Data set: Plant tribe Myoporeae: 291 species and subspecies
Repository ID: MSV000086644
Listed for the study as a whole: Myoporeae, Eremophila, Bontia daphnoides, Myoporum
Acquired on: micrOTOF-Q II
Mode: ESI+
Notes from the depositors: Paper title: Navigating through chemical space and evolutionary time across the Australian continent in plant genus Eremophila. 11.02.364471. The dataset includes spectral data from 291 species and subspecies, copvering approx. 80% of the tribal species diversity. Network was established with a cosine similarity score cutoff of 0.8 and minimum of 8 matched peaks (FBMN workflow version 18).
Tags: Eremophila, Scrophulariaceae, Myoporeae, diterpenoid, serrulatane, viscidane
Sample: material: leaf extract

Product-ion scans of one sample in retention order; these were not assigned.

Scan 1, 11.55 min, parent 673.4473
{320.2302, 216} / {319.2262, 1000} / {302.2206, 128} / {301.2159, 944} / {284.2051, 38}
{283.2043, 143} / {274.2308, 62} / {273.2203, 307} / {255.2096, 202} / {219.1397, 42}
{215.1750, 40} / {191.1370, 45} / {121.0975, 45} / {109.0995, 43}

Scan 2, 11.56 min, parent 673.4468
{320.2298, 243} / {319.2249, 1000} / {303.2152, 36} / {302.2149, 171} / {301.2158, 847}
{283.2032, 128} / {274.2211, 72} / {273.2221, 307} / {257.2256, 63} / {256.2120, 40}
{255.2117, 152} / {219.1349, 47} / {199.1475, 49} / {147.1188, 50}

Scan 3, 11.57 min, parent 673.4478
{320.2303, 225} / {319.2263, 1000} / {302.2183, 178} / {301.2143, 831} / {284.2020, 58}
{283.2039, 179} / {274.2244, 89} / {273.2195, 312} / {257.2253, 43} / {256.2141, 84}
{255.2090, 272} / {219.1380, 70} / {149.1295, 59} / {109.0998, 50}

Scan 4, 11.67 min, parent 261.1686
{215.1777, 1000} / {173.1325, 339} / {159.1149, 524} / {145.1003, 323} / {135.1167, 199}
{133.1019, 320} / {131.0849, 318} / {121.1013, 315} / {119.0848, 381} / {107.0882, 296}
{105.0695, 387} / {95.0845, 492} / {93.0703, 252} / {81.0696, 635}

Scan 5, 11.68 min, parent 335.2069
{213.1635, 370} / {151.1099, 292} / {145.1005, 298} / {133.1015, 866} / {131.0871, 304}
{121.1001, 338} / {119.0851, 386} / {109.1011, 298} / {107.0853, 569} / {105.0695, 424}
{99.0442, 1000} / {95.0858, 484} / {93.0696, 1000} / {81.0689, 360}

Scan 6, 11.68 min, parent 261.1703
{216.1831, 283} / {215.1794, 1000} / {173.1324, 277} / {159.1178, 406} / {145.1015, 507}
{133.1017, 366} / {131.0874, 366} / {121.1007, 419} / {119.0863, 294} / {107.0883, 379}
{105.0701, 375} / {95.0837, 553} / {93.0688, 476} / {81.0696, 582}

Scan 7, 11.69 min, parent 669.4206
{651.4167, 212} / {634.4135, 184} / {633.4040, 241} / {616.4021, 170} / {615.4056, 310}
{335.2197, 504} / {318.2164, 403} / {317.2069, 1000} / {301.2128, 313} / {300.2040, 238}
{299.2011, 681} / {151.1118, 370} / {135.1171, 153} / {133.1000, 159}

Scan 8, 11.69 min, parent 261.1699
{216.1862, 191} / {215.1791, 1000} / {159.1156, 329} / {147.1145, 285} / {145.0995, 326}
{133.1004, 270} / {121.1002, 368} / {119.0861, 266} / {107.0861, 337} / {105.0705, 326}
{95.0851, 252} / {93.0693, 261} / {81.0684, 517} / {79.0548, 189}

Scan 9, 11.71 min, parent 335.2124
{213.1626, 380} / {171.1146, 397} / {161.1353, 272} / {159.1148, 411} / {145.0988, 338}
{133.0994, 640} / {121.1002, 343} / {119.0839, 402} / {107.0865, 498} / {105.0674, 281}
{99.0444, 706} / {95.0846, 316} / {93.0703, 1000} / {81.0697, 388}

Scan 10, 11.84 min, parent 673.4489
{320.2350, 112} / {319.2206, 516} / {302.2539, 162} / {302.2168, 211} / {301.2154, 1000}
{283.2056, 146} / {273.2222, 149} / {256.2217, 165} / {255.2093, 450} / {245.1591, 122}
{227.2273, 71} / {123.1141, 66} / {119.0862, 68} / {110.1007, 66}

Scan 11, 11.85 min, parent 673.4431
{319.2291, 349} / {302.2226, 151} / {301.2147, 1000} / {283.2070, 99} / {273.2577, 91}
{273.2227, 148} / {256.2115, 93} / {255.2059, 657} / {245.1514, 87} / {215.1797, 73}
{205.1269, 111} / {199.1423, 105} / {149.1375, 108} / {81.0743, 67}

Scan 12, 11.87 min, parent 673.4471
{319.2829, 135} / {319.2206, 264} / {303.2208, 74} / {302.2195, 244} / {301.2142, 1000}
{283.1985, 152} / {273.2198, 81} / {259.1555, 71} / {256.2129, 133} / {255.2135, 558}
{246.1461, 71} / {245.1520, 135} / {199.1459, 79} / {163.1449, 81}

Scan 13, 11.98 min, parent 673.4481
{319.2303, 87} / {302.2172, 235} / {301.2161, 1000} / {283.2061, 120} / {274.2218, 67}
{273.2187, 337} / {256.2124, 88} / {255.2088, 356} / {246.1562, 100} / {245.1524, 440}
{189.0896, 82} / {187.1455, 51} / {127.1135, 50} / {109.1014, 114}

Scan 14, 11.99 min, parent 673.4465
{319.2250, 115} / {302.2186, 181} / {301.2155, 1000} / {283.2047, 85} / {274.2274, 56}
{273.2201, 237} / {256.2155, 50} / {255.2104, 330} / {246.1570, 70} / {245.1541, 446}
{189.0924, 57} / {187.1475, 52} / {127.1125, 49} / {109.1013, 107}

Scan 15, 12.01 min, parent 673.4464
{319.2256, 107} / {302.2190, 233} / {301.2152, 1000} / {283.2043, 110} / {274.2269, 53}
{273.2206, 280} / {256.2124, 58} / {255.2093, 323} / {246.1561, 72} / {245.1528, 469}
{189.0890, 84} / {187.1465, 52} / {127.1111, 45} / {109.1003, 78}

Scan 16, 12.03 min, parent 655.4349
{320.2327, 250} / {319.2279, 511} / {302.2163, 281} / {301.2151, 1000} / {283.2018, 162}
{273.2196, 250} / {256.2110, 79} / {255.2110, 560} / {246.1583, 120} / {245.1533, 319}
{231.1406, 103} / {199.1556, 80} / {189.0937, 115} / {109.0987, 118}

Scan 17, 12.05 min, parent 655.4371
{320.2280, 193} / {319.2261, 653} / {302.2172, 322} / {301.2164, 1000} / {283.1993, 170}
{273.2217, 291} / {256.2204, 84} / {255.2118, 474} / {246.1629, 120} / {245.2283, 89}
{245.1524, 589} / {189.0873, 161} / {187.1437, 84} / {109.1002, 129}

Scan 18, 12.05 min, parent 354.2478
{301.2136, 1000} / {283.2094, 343} / {255.2106, 481} / {245.1530, 375} / {203.1457, 313}
{199.1493, 420} / {163.1103, 397} / {159.1170, 311} / {149.0581, 407} / {145.1014, 380}
{135.1156, 449} / {121.1027, 315} / {109.1009, 526} / {107.0841, 407}

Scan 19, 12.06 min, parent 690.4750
{355.2671, 54} / {354.2624, 138} / {337.2373, 80} / {321.2252, 33} / {320.2308, 160}
{319.2250, 1000} / {302.2172, 44} / {301.2143, 176} / {284.1952, 22} / {283.2005, 27}
{273.2209, 23} / {255.2118, 33} / {245.1520, 68}

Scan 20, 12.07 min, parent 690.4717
{355.2616, 34} / {354.2652, 133} / {338.2309, 23} / {337.2337, 85} / {321.2285, 35}
{320.2292, 191} / {319.2253, 1000} / {302.2116, 39} / {301.2162, 133} / {273.2233, 33}
{255.2050, 45} / {245.1571, 41}

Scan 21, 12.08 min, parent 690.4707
{355.2657, 43} / {354.2633, 136} / {338.2430, 24} / {337.2314, 79} / {321.2296, 20}
{320.2282, 196} / {319.2241, 1000} / {302.2162, 28} / {301.2135, 122} / {273.2337, 22}
{255.2043, 35} / {245.1543, 37}

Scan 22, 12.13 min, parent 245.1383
{199.1486, 684} / {189.0893, 216} / {159.1165, 396} / {157.1009, 1000} / {145.1001, 484}
{143.0858, 505} / {131.0847, 417} / {129.0705, 186} / {117.0691, 273} / {107.0859, 355}
{105.0706, 419} / {95.0862, 401} / {93.0688, 249} / {91.0538, 350}

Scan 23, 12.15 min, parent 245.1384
{199.1472, 619} / {185.0961, 227} / {159.1162, 479} / {157.1010, 1000} / {145.1002, 575}
{143.0854, 484} / {131.0844, 426} / {129.0692, 221} / {117.0697, 259} / {107.0846, 444}
{105.0700, 441} / {95.0850, 425} / {93.0691, 247} / {91.0545, 334}

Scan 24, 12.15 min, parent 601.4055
{584.4246, 307} / {583.4130, 674} / {566.3941, 252} / {565.4063, 502} / {555.4287, 234}
{369.2767, 257} / {301.2185, 596} / {283.2047, 335} / {255.2095, 381} / {246.1546, 203}
{245.1503, 1000} / {231.1351, 213} / {189.0915, 307} / {109.1001, 299}

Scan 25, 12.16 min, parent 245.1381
{199.1486, 625} / {185.0955, 218} / {159.1166, 444} / {157.1002, 1000} / {145.1007, 602}
{143.0854, 578} / {131.0859, 372} / {129.0691, 228} / {117.0703, 248} / {107.0841, 375}
{105.0696, 477} / {95.0852, 406} / {93.0699, 271} / {91.0540, 295}

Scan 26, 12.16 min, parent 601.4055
{584.4138, 184} / {583.4067, 449} / {566.4053, 198} / {565.4028, 323} / {537.4031, 155}
{367.2691, 125} / {301.2158, 347} / {283.2005, 126} / {255.2095, 167} / {245.1523, 1000}
{233.1529, 140} / {231.1363, 188} / {135.1158, 138} / {109.1008, 185}

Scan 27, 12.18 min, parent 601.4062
{584.4116, 192} / {583.4068, 542} / {566.4142, 188} / {565.3993, 339} / {537.4114, 141}
{369.2734, 127} / {301.2166, 364} / {283.2035, 135} / {255.2084, 279} / {245.1526, 1000}
{231.1384, 164} / {199.1477, 139} / {189.0901, 181} / {149.0583, 151}

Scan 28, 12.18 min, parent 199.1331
{171.1123, 140} / {169.1007, 117} / {159.1067, 105} / {158.0965, 151} / {157.1006, 1000}
{145.0986, 180} / {143.0845, 430} / {142.0790, 411} / {141.0687, 129} / {129.0670, 186}
{128.0649, 135} / {119.0842, 124} / {105.0677, 127} / {91.0530, 104}

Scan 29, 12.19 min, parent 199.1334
{184.2188, 78} / {158.1044, 117} / {157.1014, 1000} / {155.0853, 81} / {145.0977, 97}
{143.0871, 387} / {142.0798, 420} / {131.0830, 143} / {129.0695, 337} / {128.0611, 212}
{117.0728, 80} / {105.0719, 173} / {93.0727, 75} / {91.0512, 168}

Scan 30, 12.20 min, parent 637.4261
{367.2627, 36} / {302.2195, 54} / {301.2155, 277} / {283.2010, 76} / {255.2099, 142}
{246.1560, 157} / {245.1525, 1000} / {233.1518, 52} / {227.1395, 48} / {199.1466, 51}
{189.0910, 49} / {159.1183, 36} / {109.1019, 71} / {95.0856, 52}

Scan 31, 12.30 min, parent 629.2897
{311.0909, 83} / {302.2151, 102} / {301.2147, 249} / {284.2195, 216} / {283.2051, 1000}
{281.1821, 65} / {265.1913, 122} / {255.2070, 73} / {227.1428, 103} / {181.0502, 199}
{163.0354, 200} / {135.0762, 75} / {131.0524, 281} / {109.1027, 80}

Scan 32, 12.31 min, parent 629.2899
{311.0942, 131} / {302.2178, 88} / {301.2156, 198} / {285.2074, 57} / {284.2078, 254}
{283.2071, 1000} / {265.1917, 75} / {255.2109, 62} / {231.1385, 93} / {227.1458, 65}
{199.1479, 57} / {181.0565, 79} / {163.0378, 291} / {131.0485, 422}

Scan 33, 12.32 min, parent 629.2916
{311.0950, 145} / {302.2238, 77} / {301.2170, 326} / {284.2061, 273} / {283.2051, 1000}
{265.1923, 206} / {255.2088, 100} / {231.1391, 74} / {185.1307, 93} / {181.0483, 123}
{164.0429, 71} / {163.0376, 324} / {132.0550, 70} / {131.0481, 452}

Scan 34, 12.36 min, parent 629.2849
{311.0887, 58} / {302.2194, 54} / {301.2154, 234} / {285.2123, 59} / {284.2103, 269}
{283.2036, 1000} / {265.1992, 104} / {255.2103, 126} / {231.1300, 97} / {225.1579, 72}
{185.1294, 58} / {181.0506, 79} / {163.0393, 318} / {131.0488, 333}

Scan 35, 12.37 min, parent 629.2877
{311.0892, 140} / {302.2257, 68} / {301.2122, 439} / {284.2117, 177} / {283.2069, 1000}
{265.1961, 82} / {256.2127, 65} / {231.1350, 129} / {199.1491, 72} / {173.1615, 63}
{163.0409, 302} / {147.1139, 86} / {131.0485, 356} / {109.1012, 81}

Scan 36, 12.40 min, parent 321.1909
{193.1204, 261} / {175.1101, 402} / {157.1007, 211} / {147.1168, 552} / {145.1005, 236}
{133.1017, 1000} / {121.1006, 245} / {119.0850, 350} / {107.0861, 246} / {105.0694, 386}
{99.0438, 416} / {95.0846, 357} / {93.0716, 301} / {81.0678, 204}

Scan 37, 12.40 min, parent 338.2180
{285.1834, 1000} / {267.1720, 478} / {207.1339, 402} / {193.1222, 867} / {189.1285, 512}
{181.1176, 366} / {175.1109, 861} / {147.1143, 728} / {133.1019, 986} / {121.1000, 359}
{119.0868, 663} / {115.0773, 358} / {107.0847, 394} / {99.0453, 687}

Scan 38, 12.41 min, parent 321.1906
{193.1206, 261} / {181.1248, 222} / {175.1108, 378} / {147.1164, 690} / {133.1012, 1000}
{121.1003, 389} / {119.0859, 585} / {107.0854, 405} / {105.0698, 442} / {99.0433, 576}
{95.0867, 438} / {93.0706, 217} / {81.0690, 255} / {69.0690, 221}

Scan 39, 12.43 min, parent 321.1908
{193.1238, 277} / {175.1112, 286} / {157.1014, 173} / {147.1165, 401} / {133.1000, 1000}
{121.1012, 207} / {119.0863, 407} / {107.0850, 278} / {105.0697, 344} / {99.0440, 456}
{95.0853, 318} / {93.0691, 219} / {85.0636, 174} / {81.0687, 246}

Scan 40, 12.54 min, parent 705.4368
{317.2060, 142} / {301.2134, 137} / {260.1705, 147} / {259.1671, 387} / {231.1745, 107}
{213.1613, 220} / {201.1628, 195} / {177.0899, 139} / {149.0633, 104} / {147.1172, 220}
{145.0987, 195} / {125.0963, 1000} / {107.0881, 329} / {95.0833, 153}

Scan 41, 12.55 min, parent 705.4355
{317.2097, 130} / {299.2005, 127} / {259.1692, 373} / {213.1647, 267} / {201.1636, 177}
{191.1074, 186} / {177.0942, 132} / {149.0572, 218} / {147.1200, 220} / {133.0977, 129}
{131.0837, 152} / {125.0952, 1000} / {107.0852, 321} / {95.0828, 184}

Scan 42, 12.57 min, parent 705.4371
{317.2065, 176} / {301.2155, 141} / {259.1682, 674} / {213.1622, 256} / {201.1612, 192}
{191.1082, 174} / {175.1111, 144} / {149.0552, 245} / {145.1061, 184} / {131.0848, 172}
{125.0953, 1000} / {107.0850, 410} / {105.0681, 166} / {95.0838, 193}

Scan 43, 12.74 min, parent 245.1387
{199.1478, 666} / {189.0924, 311} / {185.0960, 250} / {159.1165, 521} / {157.0998, 1000}
{145.0989, 685} / {143.0863, 638} / {131.0861, 395} / {117.0683, 435} / {107.0872, 310}
{105.0723, 327} / {95.0843, 435} / {93.0693, 394} / {91.0539, 358}

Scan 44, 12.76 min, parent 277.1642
{231.1712, 550} / {213.1625, 994} / {187.1487, 345} / {157.1016, 483} / {145.1010, 635}
{143.0842, 421} / {133.0989, 398} / {131.0846, 1000} / {107.0840, 525} / {105.0700, 592}
{95.0849, 528} / {93.0710, 468} / {91.0547, 429} / {81.0692, 559}

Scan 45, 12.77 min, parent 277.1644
{231.1751, 437} / {213.1626, 1000} / {171.1178, 396} / {157.1017, 723} / {147.1130, 369}
{145.1004, 658} / {133.1020, 489} / {131.0866, 784} / {107.0847, 576} / {105.0696, 984}
{95.0851, 540} / {93.0707, 469} / {91.0530, 524} / {81.0702, 658}

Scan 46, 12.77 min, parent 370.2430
{301.2143, 174} / {255.2077, 343} / {246.1539, 183} / {245.1532, 1000} / {227.1395, 238}
{199.1475, 336} / {189.0911, 139} / {159.1171, 183} / {149.0597, 167} / {145.0996, 113}
{135.1182, 101} / {109.1010, 372} / {107.0856, 126} / {95.0848, 196}

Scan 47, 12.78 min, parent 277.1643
{231.1771, 486} / {213.1607, 1000} / {171.1160, 432} / {157.1000, 816} / {145.1024, 448}
{143.0850, 426} / {133.0997, 601} / {131.0865, 793} / {119.0853, 546} / {107.0859, 519}
{105.0698, 911} / {95.0852, 471} / {93.0691, 515} / {81.0689, 768}

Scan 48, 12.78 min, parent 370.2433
{301.2164, 207} / {255.2112, 366} / {246.1578, 215} / {245.1535, 1000} / {233.1513, 148}
{227.1403, 196} / {199.1469, 390} / {189.0910, 234} / {159.1172, 151} / {149.0600, 172}
{135.1145, 170} / {109.1011, 500} / {107.0854, 149} / {95.0850, 283}

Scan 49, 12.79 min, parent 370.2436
{301.2186, 208} / {255.2105, 455} / {246.1550, 208} / {245.1525, 1000} / {233.1541, 147}
{227.1438, 163} / {199.1490, 474} / {189.0924, 181} / {159.1161, 195} / {149.0585, 218}
{145.1027, 151} / {135.1179, 157} / {109.1006, 469} / {95.0863, 168}

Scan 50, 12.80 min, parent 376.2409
{343.1876, 326} / {325.1751, 610} / {303.1750, 500} / {302.1851, 1000} / {299.2014, 441}
{293.1909, 538} / {292.2045, 987} / {271.2034, 280} / {219.1181, 246} / {210.1434, 275}
{209.1364, 301} / {194.0847, 326} / {147.0437, 428} / {117.0635, 246}

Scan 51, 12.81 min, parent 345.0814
{331.0804, 148} / {330.0732, 1000} / {329.0673, 720} / {315.0493, 264} / {313.0644, 169}
{312.0656, 800} / {300.0559, 118} / {288.0793, 102} / {288.0402, 126} / {287.0570, 479}
{284.0569, 84} / {281.0348, 343} / {206.0587, 81} / {135.0824, 83}

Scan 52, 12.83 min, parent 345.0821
{331.0758, 188} / {330.0722, 1000} / {329.0625, 646} / {315.0583, 252} / {313.0632, 193}
{312.0662, 759} / {287.0518, 287} / {281.0491, 378} / {253.0426, 103}

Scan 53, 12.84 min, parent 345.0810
{332.1118, 124} / {330.0671, 1000} / {329.0614, 649} / {315.0443, 410} / {313.0666, 221}
{312.0597, 903} / {287.1614, 122} / {287.0582, 340} / {284.0646, 151} / {281.0495, 406}
{253.0458, 140} / {213.1516, 146} / {147.1232, 174} / {135.0447, 153}

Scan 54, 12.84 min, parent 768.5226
{670.7416, 28} / {553.4334, 33} / {396.0115, 40} / {394.2898, 226} / {393.4325, 33}
{393.2831, 684} / {377.2553, 265} / {376.2589, 1000} / {279.0740, 27} / {227.1556, 27}
{75.9879, 32}

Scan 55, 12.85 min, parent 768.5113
{588.9782, 32} / {398.3258, 30} / {394.2889, 223} / {393.2843, 727} / {378.3888, 45}
{377.2635, 292} / {376.2605, 1000}

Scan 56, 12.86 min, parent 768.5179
{591.9125, 25} / {395.2693, 47} / {394.2964, 188} / {393.3951, 42} / {393.2831, 748}
{378.2738, 44} / {377.2615, 244} / {376.2621, 1000} / {333.1666, 28}

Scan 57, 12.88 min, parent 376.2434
{358.2528, 149} / {303.1861, 199} / {302.2806, 64} / {302.1839, 1000} / {301.2032, 44}
{294.1877, 160} / {293.1830, 663} / {292.2021, 733} / {275.1803, 128} / {257.1580, 56}
{219.1234, 78} / {218.1336, 84} / {210.1259, 45} / {209.1300, 344}

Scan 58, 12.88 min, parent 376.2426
{358.2546, 198} / {343.2156, 80} / {303.1916, 201} / {302.1831, 1000} / {294.1898, 131}
{293.1883, 621} / {292.1974, 707} / {275.1702, 126} / {219.1339, 80} / {218.1282, 101}
{210.1256, 93} / {209.1319, 371} / {208.1449, 114} / {126.0565, 104}

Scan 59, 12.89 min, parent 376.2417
{359.2401, 68} / {358.3092, 82} / {358.2433, 435} / {303.1872, 290} / {302.1837, 1000}
{294.1947, 113} / {293.1893, 818} / {292.2017, 808} / {275.1714, 238} / {274.1837, 76}
{219.1224, 77} / {218.1288, 156} / {210.1303, 145} / {209.1270, 683}

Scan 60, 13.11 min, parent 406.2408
{315.2445, 44} / {242.2088, 165} / {148.0461, 134} / {147.0449, 1000} / {111.0583, 32}

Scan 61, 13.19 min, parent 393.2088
{377.2557, 195} / {376.2576, 1000} / {297.1719, 145} / {293.1799, 76} / {241.1986, 57}
{233.1601, 83} / {219.1317, 142} / {201.1290, 88} / {191.1429, 268} / {175.1436, 64}
{147.0872, 67} / {133.0986, 134} / {119.0796, 57} / {95.0492, 130}

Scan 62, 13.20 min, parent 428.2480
{375.2186, 392} / {333.2018, 173} / {315.1911, 519} / {297.1781, 569} / {237.1506, 286}
{231.1349, 145} / {219.1356, 375} / {201.1256, 1000} / {192.1469, 142} / {191.1390, 428}
{175.1491, 236} / {133.1018, 226} / {113.0945, 520} / {95.0496, 386}

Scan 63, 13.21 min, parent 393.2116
{377.2602, 299} / {376.2605, 1000} / {297.1645, 279} / {255.1645, 137} / {251.1607, 217}
{219.1378, 446} / {201.1278, 554} / {191.1425, 576} / {175.1448, 216} / {135.0816, 110}
{133.1024, 174} / {119.0852, 167} / {95.0473, 446} / {67.0525, 112}

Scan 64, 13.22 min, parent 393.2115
{377.2608, 199} / {376.2521, 1000} / {297.1723, 453} / {255.1587, 171} / {220.1418, 232}
{219.1353, 671} / {203.1400, 156} / {202.1364, 167} / {201.1261, 665} / {191.1434, 764}
{175.1518, 265} / {133.1017, 333} / {119.0856, 217} / {95.0493, 671}

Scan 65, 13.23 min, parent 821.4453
{394.2278, 196} / {393.2791, 181} / {393.2243, 547} / {376.2177, 163} / {375.2160, 1000}
{357.2041, 172} / {334.2084, 85} / {333.2039, 235} / {315.1921, 282} / {309.1710, 238}
{297.1704, 410} / {237.1497, 75} / {175.1504, 90} / {113.0960, 234}

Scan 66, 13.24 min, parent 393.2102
{377.2623, 265} / {376.2553, 1000} / {315.1898, 188} / {297.1708, 834} / {255.1575, 230}
{251.1639, 279} / {237.1506, 266} / {219.1373, 636} / {201.1257, 726} / {191.1425, 662}
{175.1484, 260} / {133.1022, 455} / {119.0864, 232} / {95.0500, 384}

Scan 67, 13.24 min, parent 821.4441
{411.2336, 142} / {394.2291, 253} / {393.2294, 634} / {376.2231, 367} / {375.2160, 1000}
{357.2087, 203} / {333.2060, 397} / {316.1988, 142} / {315.1899, 395} / {309.1744, 206}
{298.1743, 135} / {297.1768, 568} / {201.1318, 120} / {113.0979, 255}

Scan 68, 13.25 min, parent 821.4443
{394.2243, 161} / {393.2275, 575} / {376.2205, 268} / {375.2144, 1000} / {357.2078, 157}
{333.2042, 195} / {315.1900, 327} / {309.1659, 279} / {298.1759, 114} / {297.1710, 517}
{205.1548, 89} / {201.1277, 129} / {175.1454, 86} / {113.0951, 240}

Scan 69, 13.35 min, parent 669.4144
{319.2221, 53} / {318.2130, 155} / {317.2085, 1000} / {301.2132, 78} / {300.2017, 213}
{299.1987, 885} / {272.2067, 193} / {271.2053, 868} / {254.1967, 105} / {253.1940, 661}
{157.0992, 75} / {145.1003, 99} / {109.1007, 79} / {95.0849, 55}

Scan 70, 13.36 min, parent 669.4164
{318.2131, 241} / {317.2100, 1000} / {301.2217, 44} / {300.2000, 205} / {299.1985, 862}
{273.2128, 46} / {272.2106, 131} / {271.2046, 763} / {254.1968, 93} / {253.1940, 572}
{197.1352, 57} / {169.1030, 48} / {109.1013, 48} / {95.0842, 60}

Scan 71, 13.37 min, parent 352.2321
{299.1972, 500} / {271.2036, 1000} / {253.1963, 511} / {197.1331, 283} / {187.1484, 662}
{185.1311, 382} / {169.1005, 325} / {157.0996, 264} / {145.1005, 538} / {143.0856, 250}
{131.0841, 430} / {109.1018, 729} / {105.0716, 531} / {95.0841, 716}

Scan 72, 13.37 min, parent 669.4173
{318.2155, 227} / {317.2113, 1000} / {301.2093, 68} / {300.2029, 250} / {299.1993, 900}
{272.2065, 207} / {271.2060, 828} / {254.1987, 100} / {253.2635, 53} / {253.1945, 485}
{145.1031, 54} / {143.0857, 60} / {131.0860, 55} / {109.0993, 78}

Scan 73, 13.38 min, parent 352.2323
{299.1995, 751} / {271.2047, 1000} / {253.1951, 611} / {197.1294, 421} / {187.1493, 491}
{157.1001, 403} / {145.1007, 837} / {133.0998, 334} / {131.0839, 657} / {125.0938, 307}
{109.1007, 808} / {107.0842, 285} / {105.0691, 863} / {95.0861, 396}

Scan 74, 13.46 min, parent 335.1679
{215.1469, 38} / {213.1817, 43} / {177.0762, 69} / {150.0636, 34} / {148.0446, 170}
{147.0429, 1000} / {145.1071, 57} / {119.0497, 112} / {109.1025, 35} / {107.0834, 32}
{91.0568, 66} / {83.0474, 34} / {81.0695, 31} / {69.0726, 36}

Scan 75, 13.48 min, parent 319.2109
{199.1490, 190} / {187.1472, 308} / {171.1155, 203} / {157.1011, 362} / {145.1026, 541}
{143.0832, 340} / {133.1021, 167} / {131.0851, 319} / {127.1117, 189} / {119.0842, 174}
{105.0693, 1000} / {95.0851, 198} / {93.0699, 161} / {91.0552, 211}

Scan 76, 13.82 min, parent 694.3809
{354.2614, 219} / {353.2672, 1000} / {335.2595, 76} / {262.2346, 95} / {261.3047, 76}
{261.2181, 285} / {243.2135, 135} / {179.1456, 89} / {163.1390, 93} / {163.0593, 215}
{145.0433, 90} / {123.1193, 63} / {109.0971, 123} / {83.0947, 65}

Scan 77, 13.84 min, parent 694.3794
{354.2643, 213} / {353.2645, 1000} / {335.2544, 83} / {321.2174, 77} / {279.2317, 79}
{262.2299, 127} / {261.2213, 882} / {244.2001, 97} / {243.2118, 179} / {163.0629, 283}
{145.0500, 100} / {109.1024, 75} / {91.0420, 79} / {81.0672, 83}

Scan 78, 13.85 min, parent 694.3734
{354.3442, 50} / {354.2727, 187} / {353.2657, 1000} / {335.2528, 75} / {315.2265, 57}
{263.2398, 44} / {262.2243, 83} / {261.2198, 676} / {243.2064, 188} / {163.0591, 353}
{149.1279, 83} / {147.1207, 49} / {123.1204, 48} / {91.0396, 69}

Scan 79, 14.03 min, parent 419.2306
{165.0625, 129} / {148.0481, 215} / {147.0434, 1000} / {109.0936, 59} / {81.0654, 48}

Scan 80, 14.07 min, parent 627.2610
{301.1990, 630} / {283.2230, 1000} / {251.1521, 690} / {113.0660, 600}

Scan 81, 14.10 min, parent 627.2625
{567.2975, 788} / {537.2621, 1000} / {261.2748, 833} / {149.0754, 773}

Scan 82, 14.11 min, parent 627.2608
{609.3263, 1000} / {607.3608, 892} / {591.8610, 769} / {571.4546, 892} / {359.6670, 892}
{253.1879, 800} / {219.1654, 769}

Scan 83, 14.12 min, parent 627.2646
{625.2607, 700} / {606.8499, 714} / {441.2318, 743} / {257.2299, 857} / {151.0759, 1000}

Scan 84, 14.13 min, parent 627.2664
{625.2672, 845} / {569.2407, 774} / {317.2087, 817} / {293.2177, 718} / {275.1641, 718}
{259.1660, 929} / {242.1288, 916} / {202.1927, 1000} / {201.1936, 817}

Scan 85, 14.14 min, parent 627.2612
{611.4261, 982} / {306.1367, 1000} / {189.0865, 893}

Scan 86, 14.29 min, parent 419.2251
{419.2237, 78} / {165.0609, 131} / {148.0518, 147} / {147.0425, 1000} / {119.0462, 42}
{105.0657, 62}

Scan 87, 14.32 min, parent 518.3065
{501.2944, 45} / {500.3128, 52} / {492.6502, 47} / {273.3035, 44} / {259.0985, 39}
{185.0757, 134} / {184.0726, 1000} / {147.1124, 51} / {105.1124, 46} / {104.1059, 854}
{86.0955, 62}

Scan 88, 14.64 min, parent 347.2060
{269.1913, 305} / {241.1917, 855} / {213.1598, 515} / {171.1158, 271} / {159.1145, 426}
{147.1173, 532} / {145.1000, 567} / {133.0992, 391} / {131.0852, 276} / {119.0854, 327}
{107.0847, 279} / {105.0689, 509} / {95.0840, 1000} / {93.0681, 316}

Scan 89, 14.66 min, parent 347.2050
{269.1911, 628} / {241.1954, 770} / {213.1643, 657} / {187.1488, 445} / {175.1470, 349}
{171.1166, 368} / {159.1177, 644} / {147.1149, 519} / {145.0995, 556} / {133.1013, 522}
{131.0829, 408} / {105.0697, 498} / {95.0855, 1000} / {81.0691, 349}

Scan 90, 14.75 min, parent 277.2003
{135.1177, 229} / {133.1063, 84} / {121.1024, 363} / {119.0859, 147} / {109.1003, 103}
{107.0859, 463} / {95.0852, 232} / {93.0703, 1000} / {92.0573, 83} / {91.0543, 152}
{81.0686, 241} / {79.0538, 714} / {69.0681, 249} / {67.0524, 237}

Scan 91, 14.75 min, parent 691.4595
{638.4572, 173} / {637.4427, 447} / {621.4907, 135} / {621.4122, 132} / {620.4357, 581}
{619.4254, 1000} / {601.4105, 230} / {319.2222, 183} / {302.2153, 179} / {301.2957, 118}
{301.2149, 841} / {274.2202, 178} / {273.2204, 681} / {255.2060, 419}
